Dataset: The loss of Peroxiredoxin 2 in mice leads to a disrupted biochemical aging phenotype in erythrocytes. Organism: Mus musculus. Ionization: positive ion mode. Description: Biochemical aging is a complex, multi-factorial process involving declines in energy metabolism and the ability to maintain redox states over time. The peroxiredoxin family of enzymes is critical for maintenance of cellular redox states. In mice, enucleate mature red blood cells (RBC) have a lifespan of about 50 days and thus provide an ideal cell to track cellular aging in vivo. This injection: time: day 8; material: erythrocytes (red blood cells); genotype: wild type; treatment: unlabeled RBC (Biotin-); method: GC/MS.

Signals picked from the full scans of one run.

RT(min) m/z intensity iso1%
6.19 55.1 3.7e5 -
6.19 87.1 3.6e5 -
6.19 107.0 3.6e5 15
6.19 130.1 3.5e5 -
6.19 268.1 3.3e5 -
6.19 290.9 3.3e5 -
6.20 158.1 5.6e5 16
6.22 70.1 5.2e5 -
6.23 170.2 5.4e5 -
6.42 142.1 5.1e6 9
6.42 73.0 2.3e6 11
6.42 72.1 3.8e5 -
6.42 216.1 3.5e5 21
6.43 141.2 5.2e5 -
6.45 341.1 3.8e5 -
6.45 112.1 3.1e5 -
6.49 174.1 1.4e6 19
6.55 147.1 8.4e5 -
6.75 73.0 2.2e6 10
6.75 72.3 3.8e5 -
6.77 207.1 1.5e6 21
6.77 144.2 3.1e5 17
6.90 73.0 9.2e6 11
6.90 204.2 9.1e6 18
6.90 218.1 6.4e6 19
6.90 147.1 2.1e6 16
6.90 100.1 1.1e6 -
6.90 188.2 1.0e6 -
6.90 72.1 8.5e5 -
6.90 217.3 7.7e5 -
6.90 278.2 7.3e5 -
6.90 203.0 6.5e5 -
6.90 133.1 6.3e5 17
6.90 116.1 5.3e5 -
6.90 216.1 5.2e5 -
6.90 217.0 4.7e5 -
6.90 59.1 4.3e5 7
6.91 72.3 5.4e5 -
6.91 240.1 3.5e5 -
6.91 241.1 3.4e6 17
6.91 256.1 6.3e5 28
6.91 113.0 3.6e5 -
6.91 255.1 3.5e5 -
7.03 216.2 4.3e5 10
7.03 72.1 3.6e5 -
7.10 73.0 2.8e6 7
7.10 218.2 1.3e6 -
7.10 219.2 1.1e6 24
7.10 117.1 9.3e5 10
7.10 147.1 5.5e5 -
7.10 291.2 5.0e5 -
7.41 126.2 4.9e6 10
7.41 75.1 3.7e5 -
7.41 125.5 8.8e5 -
7.80 147.1 1.4e6 15
7.80 151.1 5.4e5 17
7.83 92.1 3.5e6 8
7.83 91.1 3.1e6 -
7.83 73.0 1.8e6 10
7.83 190.3 9.9e5 22
7.83 281.1 7.5e5 25
7.83 57.1 6.2e5 9
7.83 133.1 3.9e5 -
7.83 77.1 3.6e5 -
7.83 105.1 3.3e5 -
7.83 90.0 3.2e5 -
7.88 73.0 4.2e6 10
7.88 233.1 7.6e5 22
7.88 189.1 3.8e5 -
7.88 245.1 3.7e5 26
7.88 147.1 1.9e6 17
7.88 133.1 3.3e5 17
8.07 196.1 8.5e6 17
8.07 73.0 4.5e6 10
8.07 147.1 9.3e5 17
8.07 77.0 5.7e5 9
8.07 270.1 3.4e5 -
8.07 195.3 1.4e6 -
8.11 231.5 8.9e5 -
8.11 230.4 3.6e5 -
8.12 73.0 7.3e6 9
8.12 232.1 6.8e6 19
8.12 147.1 1.7e6 20
8.12 218.1 1.3e6 -
8.12 100.1 1.3e6 13
8.12 231.0 6.3e5 -
8.12 202.1 5.6e5 23
8.12 188.2 5.3e5 -
8.12 176.1 3.2e5 13
8.15 156.1 6.3e6 13
8.15 147.2 1.1e6 -
8.15 230.2 6.0e5 -
8.15 155.1 5.8e5 -
8.15 146.6 5.0e5 -
8.15 72.2 5.0e5 -
8.15 73.0 3.9e6 11
8.15 258.2 4.2e5 22
8.38 73.1 7.8e5 12
8.38 115.1 6.1e5 15
8.52 207.2 3.5e5 -
8.79 74.1 4.0e5 -
8.79 142.1 1.7e6 16
8.79 70.1 6.6e5 -
8.82 246.2 5.0e6 25
8.82 147.1 1.5e6 20
8.82 245.2 7.1e5 -
8.82 230.2 5.3e5 20
8.82 129.1 4.4e5 18
8.82 218.2 4.4e5 18
8.82 133.1 3.9e5 16
8.82 73.0 5.0e6 11
8.82 128.1 1.7e6 -
8.82 156.1 7.1e5 -
8.82 84.1 4.7e5 -
9.08 451.1 5.5e5 41
9.08 73.1 4.6e5 -
9.16 73.1 6.9e5 -
9.29 92.1 2.8e6 10
9.29 91.1 2.6e6 -
9.29 218.3 8.1e5 23
9.35 73.0 4.0e6 9
9.35 277.3 3.1e6 26
9.35 292.3 1.2e6 27
9.35 57.1 8.0e5 6
9.35 221.2 6.2e5 18
9.35 72.1 3.1e5 -
9.56 73.0 3.7e6 11
9.56 227.2 2.2e6 24
9.56 147.1 1.8e6 18
9.56 203.2 1.2e6 22
9.56 317.3 4.8e5 30
9.56 156.1 4.2e5 19
9.56 216.1 3.9e5 -
9.56 128.1 3.8e5 -
9.56 226.3 3.4e5 -
9.56 126.2 3.2e5 -
9.56 188.2 3.2e5 22
9.63 147.1 7.3e5 14
9.63 129.2 3.2e5 15
9.63 73.0 1.5e6 -
9.63 217.2 4.4e5 -
9.63 129.0 3.9e5 12
9.71 73.0 1.5e7 -
9.71 117.0 9.4e6 9
9.71 271.2 9.0e6 21
9.71 129.0 3.8e6 -
9.71 132.1 2.8e6 16
9.71 131.1 1.6e6 -
9.71 69.1 9.1e5 -
9.71 270.4 8.4e5 -
9.71 201.2 4.8e5 21
9.71 61.1 4.5e5 -
9.71 227.2 4.1e5 -
9.71 269.6 4.1e5 -
9.71 95.1 3.8e5 -
9.71 67.1 3.5e5 -
9.71 81.2 3.4e5 -
9.71 54.3 3.3e5 -
9.71 115.2 3.2e5 -
9.71 127.8 3.1e5 -
9.72 75.0 9.0e6 8
9.72 145.1 2.4e6 18
9.72 55.1 2.1e6 -
9.72 74.1 1.9e6 -
9.72 116.1 1.9e6 -
9.72 130.1 7.4e5 -
9.72 57.1 6.7e5 -
9.72 59.1 3.6e5 -
9.72 56.1 3.5e5 -
9.72 97.1 3.4e5 -
9.72 143.0 3.2e5 -
9.72 71.2 3.1e5 -
9.74 299.1 1.2e6 29
9.74 357.2 7.9e5 25
9.74 147.1 6.4e5 15
9.79 217.2 3.6e5 25
9.82 253.0 5.6e5 25
9.84 73.0 1.2e6 13
9.84 156.1 9.1e5 15
9.84 155.1 4.9e5 -
10.02 72.0 1.4e6 -
10.02 302.1 4.1e5 27
10.02 146.2 3.8e5 -
10.02 299.1 3.6e5 -
10.03 73.0 2.0e7 9
10.03 218.1 1.9e7 21
10.03 226.1 8.4e6 23
10.03 147.1 3.8e6 -
10.03 228.1 3.2e6 15
10.03 100.1 1.7e6 -
10.03 225.2 1.2e6 -
10.03 216.6 1.1e6 -
10.03 300.1 9.7e5 -
10.03 125.0 8.5e5 10
10.03 148.1 7.6e5 -
10.03 133.0 5.3e5 15
10.03 132.1 5.0e5 -
10.03 59.1 4.9e5 -
10.03 215.5 4.6e5 -
10.03 101.1 4.4e5 -
